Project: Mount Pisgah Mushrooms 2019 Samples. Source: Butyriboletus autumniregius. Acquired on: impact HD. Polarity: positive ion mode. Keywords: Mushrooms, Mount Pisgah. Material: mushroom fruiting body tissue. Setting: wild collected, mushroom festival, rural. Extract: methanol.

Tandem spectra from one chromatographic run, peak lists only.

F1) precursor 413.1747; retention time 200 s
95.0561 7
115.0134 4
119.0580 7
123.0556 7
125.0334 4
127.0111 6
145.0779 10
151.0522 9
157.0795 9
159.0584 7
159.0962 5
161.0379 5
161.0760 5
161.1118 7
171.0968 5
173.0735 6
175.0900 7
179.0504 20
181.0669 4
185.0784 5
197.0618 100
198.0658 9
221.0997 14
235.1139 5
263.1185 7
311.1660 7
368.2335 4
411.2226 14

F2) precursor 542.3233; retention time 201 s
86.0661 3
125.9978 3
127.0072 26
143.0025 3
145.0193 5
171.0011 3
179.0292 3
184.0674 4
185.0782 73
186.0836 27
201.1092 3
230.0806 6
231.0808 2
321.1515 4
403.2359 4
421.2432 9
422.2487 3
437.2383 4
438.2400 3
480.3214 6
481.3273 2
496.3172 9
497.3152 2
498.3319 100
499.3348 38
500.3286 7
540.2810 4
542.3251 3

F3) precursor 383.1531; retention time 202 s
110.0441 2
124.0173 1
127.0088 1
131.0594 2
161.0762 1
171.0351 2
185.0806 2
185.1127 1
186.0825 1
199.0299 1
236.1289 1
253.0831 20
254.0881 2
255.0768 1
255.1040 3
263.0693 1
265.1397 1
281.0809 2
283.0988 1
301.1078 19
302.1076 3
303.1024 2
309.0746 4
310.0798 2
365.1412 6
381.1742 2
381.2149 3
383.1521 100

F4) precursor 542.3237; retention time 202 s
125.9985 3
127.0070 28
128.0098 4
129.0023 2
145.0198 9
179.0272 2
184.0704 4
185.0784 100
186.0841 29
187.0783 3
230.0786 6
249.1297 3
293.1606 2
294.2278 2
303.1428 1
321.1527 4
403.2321 3
421.2452 15
422.2462 3
437.2425 2
480.3184 4
496.3134 3
498.3320 94
499.3369 35
500.3317 9
501.3293 2
502.3097 2
542.3190 3

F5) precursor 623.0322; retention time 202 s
289.9306 6
331.9446 9
351.9506 7
393.9630 17
395.9601 4
413.9681 10
415.9666 9
455.9819 14
457.9766 4
475.9899 16
477.9860 29
540.0046 80
541.0057 9
558.0153 26
623.0320 100

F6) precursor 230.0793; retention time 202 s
79.0239 6
81.0407 5
84.9979 6
91.0238 5
93.0414 9
98.9484 5
99.9944 11
105.0395 7
111.0162 5
115.9765 5
119.0618 8
123.0201 4
127.0067 100
128.0111 8
131.0609 9
143.0045 15
143.0562 4
144.0084 5
145.0781 13
149.0310 5
149.0684 6
168.0559 6
169.0488 6
173.0932 6
184.0622 5
186.0858 5

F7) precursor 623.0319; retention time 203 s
269.9232 4
289.9312 4
331.9428 9
351.9488 8
353.9490 4
393.9639 16
413.9712 17
415.9634 13
455.9809 18
457.9773 4
475.9895 22
477.9845 35
478.9818 4
540.0038 91
541.0037 8
558.0151 34
623.0317 100

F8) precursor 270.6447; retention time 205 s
79.0232 9
81.0387 8
91.0242 5
95.0579 7
99.9943 5
105.0405 9
107.0565 7
109.0736 6
119.0590 7
121.0768 5
127.0068 96
128.0089 9
129.0043 5
133.0768 11
143.0044 5
147.0943 5
151.0872 18
159.0961 8
163.0896 6
171.0011 9
179.0853 8
185.0791 37
186.0862 100
187.0861 11
188.0836 5
219.1568 5
230.0775 23
268.1338 5

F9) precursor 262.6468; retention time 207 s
79.0249 4
81.0380 5
91.0257 2
93.0401 8
95.0566 4
99.9922 4
105.0419 4
107.0577 3
119.0595 7
121.0753 6
124.9921 3
125.9979 6
127.0067 100
128.0103 7
129.0047 3
131.0595 3
143.0040 4
143.0611 3
145.0787 5
147.0920 4
151.0882 4
163.0901 3
171.0016 5
185.0779 11
186.0860 44
187.0899 6
187.1284 3
230.0786 18

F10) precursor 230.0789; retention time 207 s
91.0271 7
93.0410 6
94.0256 7
99.9962 8
105.0416 11
107.0569 6
117.0421 9
119.0592 9
127.0073 100
129.0028 11
129.0430 8
131.0636 5
133.0788 5
136.0632 9
143.0043 9
143.0612 6
145.0773 8
147.0554 6
152.9893 5
155.0389 5
155.0675 5
156.0707 8
157.0710 5
158.0894 6
159.0575 6
186.0835 12
187.0897 6
191.0884 5

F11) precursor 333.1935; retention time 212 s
84.9289 3
123.0122 5
127.0101 4
131.0639 4
133.0401 3
152.9876 4
159.0560 5
165.0637 4
171.0679 3
171.0948 3
173.1127 6
183.0967 3
185.0761 7
185.1097 3
187.0515 3
191.0858 3
211.0526 3
211.1299 3
228.0470 11
243.1933 3
263.1428 5
267.1564 4
269.1737 9
273.1292 3
315.1493 4
315.1797 4
331.1819 3
333.1920 100

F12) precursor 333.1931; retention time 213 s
81.0407 2
107.0578 2
119.0586 3
126.0004 2
133.0783 2
145.0802 5
157.0767 3
164.0471 3
173.1149 2
175.0896 4
179.0588 2
185.0742 4
186.0828 2
205.1026 2
211.0986 2
211.1310 2
212.1048 2
213.1107 4
215.1239 2
257.0746 2
259.1109 3
267.1596 3
269.1712 2
273.1334 3
314.1639 16
315.1750 4
331.1756 2
333.1925 100

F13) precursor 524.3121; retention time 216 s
127.0070 22
128.0078 2
135.0980 3
137.0347 3
145.0198 8
147.0580 3
185.0782 8
186.0863 7
209.0919 23
210.0950 5
277.2065 6
281.1177 6
293.1888 2
385.2294 5
403.2324 30
404.2383 10
405.2339 3
419.2266 7
421.2457 100
422.2473 30
423.2496 9
435.2201 3
437.2372 8
478.3077 7
480.3209 84
481.3197 26
482.3249 7
524.3159 3

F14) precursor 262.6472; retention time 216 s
79.0228 11
81.0387 8
91.0247 10
93.0401 6
99.9932 6
100.0463 7
105.0429 11
107.0570 9
124.9906 8
127.0070 100
133.0782 9
145.0767 7
147.0927 8
151.0094 8
152.9895 18
159.0978 11
161.1091 6
171.0007 48
173.1118 8
185.0767 15
186.0864 23
203.0452 7
209.0923 7
221.0942 10
230.0792 21
245.0974 8
247.1087 8
261.1261 12

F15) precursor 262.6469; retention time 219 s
81.0405 10
91.0247 9
93.0405 12
95.0577 18
105.0425 9
109.0739 9
119.0590 9
123.0904 10
125.9986 13
127.0073 100
128.0100 15
131.0593 10
133.0751 11
145.0785 9
149.1104 9
152.9903 15
161.1099 9
164.0184 12
165.0248 9
171.0026 38
172.0065 10
173.1127 9
186.0857 43
206.0616 15
230.0797 26
245.0933 9
247.1085 13
261.1199 11

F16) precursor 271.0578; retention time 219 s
105.0423 3
127.0093 6
128.0267 4
133.0749 4
142.0379 3
154.0423 2
155.0385 8
167.0400 37
168.0426 5
169.0535 13
171.0941 3
181.0556 6
185.0504 24
185.0781 3
186.0521 5
186.0878 3
191.0293 3
195.0360 59
196.0396 7
197.0539 4
211.0285 3
213.0435 5
225.0487 35
226.0520 4
229.0454 5
243.0607 100
244.0632 12
253.0443 4

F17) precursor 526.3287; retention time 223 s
111.0281 6
127.0071 50
128.0094 3
129.0083 1
143.0030 2
145.0197 39
147.0216 2
171.0009 2
185.0789 8
186.0840 5
223.1524 2
236.1317 5
295.2118 2
298.1826 2
405.2510 6
406.2525 2
421.2477 6
422.2504 3
423.2586 14
424.2690 5
425.2607 2
437.2439 2
467.2538 2
480.3232 5
481.3202 2
482.3366 100
483.3400 26
484.3382 8

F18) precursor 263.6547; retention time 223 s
81.0398 11
93.0403 7
95.0564 7
99.9930 3
105.0428 3
107.0568 4
109.0737 4
119.0594 4
123.0886 5
127.0074 100
128.0074 7
129.0022 5
131.0611 4
133.0771 5
135.0939 5
143.0035 4
145.0780 5
147.0949 3
159.0932 4
171.0028 4
173.1117 3
185.0767 4
186.0857 52
187.0896 9
188.0838 4
205.1394 3
230.0788 20
231.0810 3

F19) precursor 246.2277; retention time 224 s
70.0330 4
88.0451 11
98.9593 2
102.0634 5
103.0283 1
105.0427 1
106.0583 11
119.0574 1
123.0544 1
134.9843 1
147.0946 1
154.0491 1
156.0710 1
157.0802 1
170.0767 1
171.0955 1
172.0897 3
173.0758 1
173.1013 1
184.1869 3
185.1939 1
189.0691 1
202.1982 4
203.1231 1
228.2154 23
229.2201 3
244.1912 5
246.2267 100

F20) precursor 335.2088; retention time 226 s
105.0431 7
109.0741 6
119.0635 7
121.0777 7
127.0067 5
145.0782 7
149.0717 5
151.0513 8
164.1220 5
171.0971 6
185.0780 7
185.1096 11
195.0790 16
197.1130 14
199.1305 11
201.0654 5
209.1182 5
213.1122 8
215.1254 8
232.1904 9
241.1771 6
251.1459 13
255.1564 6
261.0931 5
269.1880 7
318.1020 8
333.1941 11
335.2090 100

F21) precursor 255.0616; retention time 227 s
105.0046 5
120.0609 3
127.0090 2
131.0643 3
133.0730 4
135.0943 3
141.0323 3
145.0459 2
145.0764 3
153.0312 2
154.0410 16
155.0456 5
159.0939 4
167.0565 3
181.0562 100
182.0383 8
182.0587 21
195.0753 2
200.0641 2
209.0520 55
210.0571 10
227.0645 98
228.0683 12
229.0688 3
239.1499 3

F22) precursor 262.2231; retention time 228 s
81.0393 2
88.0458 15
93.0383 3
95.0553 3
105.0398 2
118.0599 11
119.0601 2
121.0381 2
121.0744 2
122.0523 2
125.9997 2
127.0066 13
137.0725 2
153.0368 2
157.0770 2
158.1480 2
161.1101 2
167.0042 1
170.9982 5
173.1086 2
185.0792 2
186.0845 3
200.1836 2
214.1987 100
215.2019 14
216.2118 2
244.2112 2
262.2227 23

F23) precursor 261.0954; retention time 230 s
67.0222 11
77.0083 6
91.0255 12
99.9947 6
102.0269 6
105.0433 7
109.0373 9
111.0304 6
115.0293 8
124.9923 20
125.9981 8
127.0076 100
128.0086 12
128.9877 11
130.9756 7
135.0947 10
143.0634 6
145.0786 19
147.1012 6
151.0895 14
152.9898 32
169.0446 7
169.0650 8
171.0011 42
175.0151 6
186.0856 7
214.2007 22
230.0820 13

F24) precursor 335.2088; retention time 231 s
93.0420 6
95.0587 6
119.0594 16
127.0072 7
133.0754 6
138.9800 7
148.0974 7
149.0762 9
151.0500 11
157.0778 5
159.0939 5
161.1111 8
171.0580 6
185.0804 13
195.0836 6
199.0929 10
211.0912 7
217.1492 6
227.0902 8
227.1618 6
243.1556 6
251.1454 8
269.1787 7
273.1280 6
275.1503 12
277.1606 6
333.1450 11
335.2093 100

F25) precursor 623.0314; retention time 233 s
125.9664 5
269.9225 5
289.9301 7
331.9429 10
351.9500 7
353.9454 4
393.9624 19
413.9701 13
415.9658 13
455.9823 16
457.9785 7
475.9897 14
477.9846 38
540.0037 99
541.0046 11
558.0142 25
623.0322 100

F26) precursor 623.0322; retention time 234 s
289.9290 4
331.9442 9
351.9516 7
393.9637 17
413.9687 10
415.9670 10
455.9831 17
457.9804 4
475.9893 16
477.9842 27
478.9762 4
540.0035 74
541.0051 8
558.0170 26
623.0319 100

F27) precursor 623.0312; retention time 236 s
269.9244 5
289.9303 6
331.9425 8
351.9500 7
353.9478 5
373.9546 4
393.9634 21
413.9713 13
415.9671 11
455.9833 17
457.9770 8
475.9899 19
477.9859 30
478.9825 4
540.0038 83
541.0095 8
558.0162 28
623.0319 100

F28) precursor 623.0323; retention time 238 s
331.9447 8
351.9511 6
393.9628 19
413.9697 10
415.9651 10
455.9830 14
457.9776 4
475.9901 17
477.9848 32
540.0037 84
541.0068 10
558.0162 26
623.0316 100

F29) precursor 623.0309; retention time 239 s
289.9300 5
290.9131 4
291.9258 4
331.9415 10
351.9511 8
353.9474 6
393.9622 21
413.9680 13
415.9652 12
455.9825 18
457.9767 7
475.9887 19
477.9863 34
478.9837 4
540.0032 85
541.0063 8
558.0173 33
623.0311 100

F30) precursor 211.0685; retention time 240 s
84.9289 5
98.0309 4
107.0579 7
115.0266 14
140.0264 11
150.9105 4
158.9477 4
166.0453 5
167.0373 26
168.0483 13
169.0548 100
170.0555 9
181.0341 4
185.0509 17
192.0476 5
193.0569 99
194.0586 10
211.0681 98

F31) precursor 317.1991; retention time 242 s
131.0595 6
145.0414 7
145.0784 7
147.0568 7
149.0746 17
157.0426 12
158.0519 6
159.0582 7
159.0953 13
167.0675 5
171.0589 16
175.1266 6
187.0555 100
187.1280 6
188.0579 13
189.1081 5
199.0564 14
209.1154 8
213.0738 34
213.1103 19
213.1458 5
227.1252 15
239.1252 8
253.1792 7
254.1477 5
269.1762 21
271.1881 6
315.1796 6

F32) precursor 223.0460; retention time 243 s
79.0230 8
118.9718 12
120.0548 7
121.0532 7
133.0723 11
150.9975 13
159.0658 10
160.0775 8
166.1004 11
187.1199 7
190.9828 69
191.9817 15
192.9789 10
207.0140 53
208.0169 9
208.9953 100
209.9953 22
223.0456 11

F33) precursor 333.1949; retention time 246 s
109.0733 7
119.0564 5
121.0397 4
147.0580 7
149.0710 5
161.0375 9
173.0368 5
173.1127 5
187.0555 14
203.0887 100
204.0934 14
213.1151 5
215.0877 22
216.0900 4
225.1099 6
227.1635 5
229.1069 17
243.1229 13
245.1754 7
251.1642 5
259.1927 4
269.1771 5
285.1731 11
287.1874 12
289.1264 5
299.1412 5
331.1793 61
333.1903 7

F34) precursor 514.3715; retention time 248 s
123.0902 1
144.0781 5
162.0888 2
185.0777 1
200.1071 1
218.1208 1
236.1329 100
237.1359 13
452.2352 1
474.2319 1
478.3495 1
496.3586 14
497.3617 5
498.3685 2
511.3262 2
514.3708 49

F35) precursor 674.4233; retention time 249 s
126.0003 3
127.0067 4
170.0525 2
171.0028 2
185.0785 100
186.0837 19
187.0769 5
188.0830 2
229.0696 9
230.0791 23
231.0825 4
232.0753 2
232.1905 2
301.2523 2
329.2840 1
337.1333 1
357.1903 1
530.0810 1
612.4202 5
613.4146 1
615.1722 1
630.4308 21
631.4322 12
632.4316 3
642.0627 2
656.3979 1
656.4900 2
674.4178 24

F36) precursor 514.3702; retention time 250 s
81.0396 1
144.0787 7
162.0892 1
185.0794 1
200.1118 1
236.1337 100
237.1374 9
413.2196 2
425.2802 2
452.3672 2
472.2913 2
473.2980 1
478.3554 2
496.3595 29
497.3618 10
498.3621 2
511.2805 1
512.3459 1
514.3704 97

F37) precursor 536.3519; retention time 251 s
174.1279 2
177.0364 1
184.0504 4
186.0845 1
211.1300 2
287.0113 1
296.2386 5
317.1805 2
335.6897 1
337.1795 2
431.2698 2
433.2846 18
434.2870 8
447.2672 10
448.2704 2
449.1794 2
449.2823 100
450.2841 36
451.2843 4
477.2758 18
478.2759 5
479.2808 2
505.1877 1
518.3176 2
533.3825 2
534.2698 1
534.3476 2
536.3545 16

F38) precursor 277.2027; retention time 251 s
77.0090 1
88.0467 6
89.0514 2
91.0253 2
93.0401 2
95.0567 1
102.0647 2
103.0671 2
105.0430 2
106.0589 7
107.0630 2
108.0617 1
117.0438 2
119.0571 1
133.0773 1
230.2326 2
231.2342 3
256.2517 2
257.2525 15
258.2568 4
274.2605 16
275.2645 100

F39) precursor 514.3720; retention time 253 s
93.0404 1
121.0758 2
131.0594 1
144.0800 5
147.0941 2
149.0751 2
159.0937 1
163.1258 1
185.0763 1
186.0843 2
187.0911 1
193.9917 1
204.1003 1
230.2307 2
236.1338 100
237.1344 13
238.1392 2
289.1263 1
319.1929 2
452.3700 3
478.3494 5
479.3554 2
496.3598 35
497.2817 2
497.3611 14
498.3682 3
511.3120 2
514.3696 92

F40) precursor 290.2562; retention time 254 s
74.0281 1
88.0461 20
89.0477 1
118.0596 7
122.0553 4
228.2141 2
242.2321 100
243.2354 14
244.2397 1
272.2465 4
273.2462 1
290.2563 44

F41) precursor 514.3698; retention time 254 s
107.0625 2
109.0356 2
127.0081 2
144.0788 3
157.0802 2
162.0924 2
177.1425 2
185.0805 3
197.1157 3
236.1332 100
237.1325 10
295.6835 2
297.1039 2
319.1774 3
331.1798 3
333.1674 2
369.1209 3
453.3205 3
478.3399 3
494.3411 8
496.3586 37
497.3666 12
498.3648 3
511.2397 4
511.2811 4
512.2449 3
512.3544 31
514.3668 17

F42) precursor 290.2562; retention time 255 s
74.0291 2
83.0555 1
88.0457 25
95.0542 2
105.0421 1
107.0579 1
109.0737 2
118.0602 8
121.0753 2
122.0567 6
131.0309 1
145.0750 2
147.0587 1
175.0703 1
189.0701 1
212.2219 2
228.2175 2
242.2322 100
243.2371 15
244.2373 3
272.2456 4
290.2556 40

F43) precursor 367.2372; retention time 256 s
84.0498 6
99.0517 5
107.0589 8
109.0718 7
118.9228 5
121.0765 6
123.0161 7
123.0553 7
135.0945 6
137.0710 6
161.1085 6
167.0615 6
167.0848 5
173.1119 6
175.1279 6
187.1250 5
197.1114 7
210.1157 6
212.1397 5
225.1135 5
257.0152 6
269.1840 8
305.1640 10
365.1832 10
365.2207 12
367.2366 100

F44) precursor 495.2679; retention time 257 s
121.0430 1
144.0779 1
149.0351 2
169.0795 1
185.0747 1
236.1351 6
267.0972 1
325.2590 1
335.1897 1
360.2024 1
377.2242 1
387.2072 25
388.2087 7
389.2143 1
406.2398 1
437.2217 3
492.2723 1
493.2465 2
493.3002 2
495.2679 100

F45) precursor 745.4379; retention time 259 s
127.0131 2
151.0588 2
184.0881 2
315.1920 2
325.1560 2
343.2197 2
364.3231 2
381.2211 2
403.3147 2
411.2589 3
437.1849 2
565.3786 5
566.3764 2
567.3962 3
583.3938 3
622.0339 4
742.3980 2
743.4194 3
745.4361 100

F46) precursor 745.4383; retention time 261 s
186.0855 1
203.0314 1
253.1851 1
269.1785 1
274.1703 1
315.1938 1
317.1763 1
335.2037 1
364.3223 2
365.2256 1
365.3274 2
391.1494 1
400.2186 1
448.2958 1
550.9628 1
565.3718 5
566.3839 1
567.3880 2
568.3881 1
583.3802 6
584.3901 1
622.0231 1
701.3599 1
705.3967 1
743.3731 1
745.4368 100

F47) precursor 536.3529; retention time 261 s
121.0729 2
145.0783 2
158.9746 3
174.1327 2
184.0561 4
209.0613 2
224.0799 2
279.0230 2
291.1569 3
299.1934 3
333.1590 2
335.2092 14
351.1753 7
357.1896 2
369.1884 8
381.1909 2
431.2715 2
433.2863 16
434.2914 5
447.2669 6
449.2814 100
450.2835 31
451.2893 11
459.2657 11
460.2665 3
477.2867 8
534.3026 3
536.3547 16

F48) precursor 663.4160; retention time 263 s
243.0702 2
277.2068 1
285.1700 1
315.1555 2
315.1827 2
317.1971 1
333.1629 9
334.1653 2
335.2081 21
336.2131 6
349.1923 2
351.1752 50
352.1778 9
353.1777 2
355.1675 2
357.1931 4
369.1863 100
370.1895 25
371.1890 3
387.1967 20
388.1990 4
389.1942 1
391.1816 1
393.1306 1
622.0210 2
661.3382 1
661.3996 1
663.4174 12

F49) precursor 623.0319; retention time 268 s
287.9349 4
289.9307 5
290.9141 5
331.9431 10
351.9495 6
353.9477 5
393.9634 23
395.9624 4
413.9699 12
415.9654 10
455.9827 18
457.9756 5
475.9884 17
477.9836 35
540.0042 85
541.0054 11
558.0148 30
621.4228 8
623.0318 100

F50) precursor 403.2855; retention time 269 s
79.0226 2
105.0422 3
107.0561 3
121.0769 2
127.0092 2
142.0239 3
145.0819 2
179.0559 5
187.1314 2
193.0793 2
221.1082 2
229.0857 2
236.9649 2
253.0073 4
275.1644 2
291.1555 15
292.1611 4
300.2212 3
343.1798 2
382.9228 5
387.2643 2
401.2263 2
403.2863 100

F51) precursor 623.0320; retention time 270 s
287.9355 4
289.9298 6
290.9150 4
331.9439 9
351.9500 5
373.9554 4
393.9632 16
395.9597 5
413.9696 11
415.9656 12
455.9815 14
457.9794 5
475.9900 17
477.9844 32
478.9832 5
540.0034 84
541.0068 7
558.0156 28
623.0317 100
